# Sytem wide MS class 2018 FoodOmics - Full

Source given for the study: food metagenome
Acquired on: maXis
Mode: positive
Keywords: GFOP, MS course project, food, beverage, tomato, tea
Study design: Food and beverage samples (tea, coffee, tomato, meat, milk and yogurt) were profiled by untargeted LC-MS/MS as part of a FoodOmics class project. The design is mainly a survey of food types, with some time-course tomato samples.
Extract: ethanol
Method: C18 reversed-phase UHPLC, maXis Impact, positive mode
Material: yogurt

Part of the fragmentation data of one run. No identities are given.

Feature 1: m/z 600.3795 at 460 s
{"peaks": [[133.0869,54],[600.3783,1000]]}

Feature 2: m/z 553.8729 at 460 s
{"peaks": [[89.0601,972],[133.0860,1000],[144.0772,951],[155.0980,268],[166.0911,518],[177.1112,824],[333.1915,535],[375.1971,468],[551.3546,321]]}

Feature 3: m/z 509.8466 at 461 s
{"peaks": [[89.0592,471],[133.0858,1000],[144.0736,339],[177.1138,855],[333.1824,571],[377.2122,280]]}

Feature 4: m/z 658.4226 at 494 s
{"peaks": [[133.0913,25],[177.1122,46],[333.1883,20],[655.4371,21],[655.9039,25],[658.4180,1000]]}

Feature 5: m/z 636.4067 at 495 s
{"peaks": [[89.0601,51],[133.0862,32],[144.0784,48],[166.0935,36],[177.1149,40],[377.2123,39],[633.8959,28],[636.4061,1000]]}

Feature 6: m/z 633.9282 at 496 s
{"peaks": [[89.0606,1000],[133.0872,629],[144.0783,970],[221.1388,689]]}

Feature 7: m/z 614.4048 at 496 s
{"peaks": [[89.0608,401],[133.0874,457],[144.0766,640],[177.1119,1000],[377.2147,462],[612.3873,533]]}

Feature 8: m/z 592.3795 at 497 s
{"peaks": [[89.0602,28],[133.0838,20],[144.0791,26],[184.0720,51],[333.1905,27],[367.2422,20],[589.8709,21],[592.3783,1000]]}

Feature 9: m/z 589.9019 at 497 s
{"peaks": [[133.0863,475],[144.0809,475],[367.2462,460],[377.2042,510],[587.5516,1000]]}

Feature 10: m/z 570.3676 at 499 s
{"peaks": [[133.0878,82],[570.3676,1000]]}

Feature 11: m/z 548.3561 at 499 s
{"peaks": [[133.0835,35],[545.3387,32],[548.3533,1000]]}

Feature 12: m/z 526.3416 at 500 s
{"peaks": [[89.0605,37],[177.1109,35],[333.1930,63],[523.8370,42],[526.3406,1000]]}
